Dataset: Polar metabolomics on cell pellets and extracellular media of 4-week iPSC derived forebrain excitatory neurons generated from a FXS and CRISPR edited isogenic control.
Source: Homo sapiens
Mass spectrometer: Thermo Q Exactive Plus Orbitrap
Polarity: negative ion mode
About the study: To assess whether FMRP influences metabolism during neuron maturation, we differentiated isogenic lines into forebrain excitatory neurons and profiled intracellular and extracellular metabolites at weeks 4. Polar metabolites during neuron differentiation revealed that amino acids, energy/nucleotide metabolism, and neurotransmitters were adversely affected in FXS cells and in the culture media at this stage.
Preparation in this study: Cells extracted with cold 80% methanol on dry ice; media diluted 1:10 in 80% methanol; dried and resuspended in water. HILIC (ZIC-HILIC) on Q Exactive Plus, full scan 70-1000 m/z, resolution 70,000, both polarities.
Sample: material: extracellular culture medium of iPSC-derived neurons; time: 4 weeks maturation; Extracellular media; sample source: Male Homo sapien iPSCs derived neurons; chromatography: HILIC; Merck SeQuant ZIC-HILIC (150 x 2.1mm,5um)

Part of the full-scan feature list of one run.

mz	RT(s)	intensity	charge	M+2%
106.040	5	3.1e7	-	-
83.024	14	1.0e7	-	-
94.979	14	1.8e6	-	-
107.043	17	2.6e6	-	-
83.024	21	1.4e7	-	-
134.035	21	4.6e6	-	-
184.062	21	1.2e6	-	-
106.040	28	6.5e7	1	2
107.035	28	2.2e7	1	-
109.039	28	1.4e7	1	-
132.056	28	1.1e7	1	2
145.051	28	1.1e7	1	-
91.029	28	1.0e7	-	-
131.035	28	7.4e6	1	20
120.056	28	5.7e6	1	3
92.024	28	5.6e6	1	12
82.028	28	5.4e6	1	13
134.035	28	5.4e6	1	-
148.051	28	5.1e6	-	-
118.040	28	5.1e6	-	-
130.040	28	5.1e6	1	8
105.045	28	5.1e6	-	-
157.051	28	4.7e6	-	-
171.067	28	4.4e6	1	4
122.035	28	4.4e6	-	-
136.051	28	4.4e6	-	-
123.055	28	4.1e6	1	-
133.051	28	3.8e6	1	-
121.051	28	3.8e6	1	-
150.066	28	3.7e6	1	-
82.040	28	3.6e6	-	-
159.067	28	3.5e6	1	-
124.050	28	3.5e6	-	-
107.024	28	3.4e6	-	-
99.019	28	3.4e6	-	-
81.044	28	3.2e6	-	-
163.062	28	3.2e6	1	-
147.067	28	3.1e6	-	-
186.078	28	2.9e6	1	-
110.035	28	2.8e6	-	-
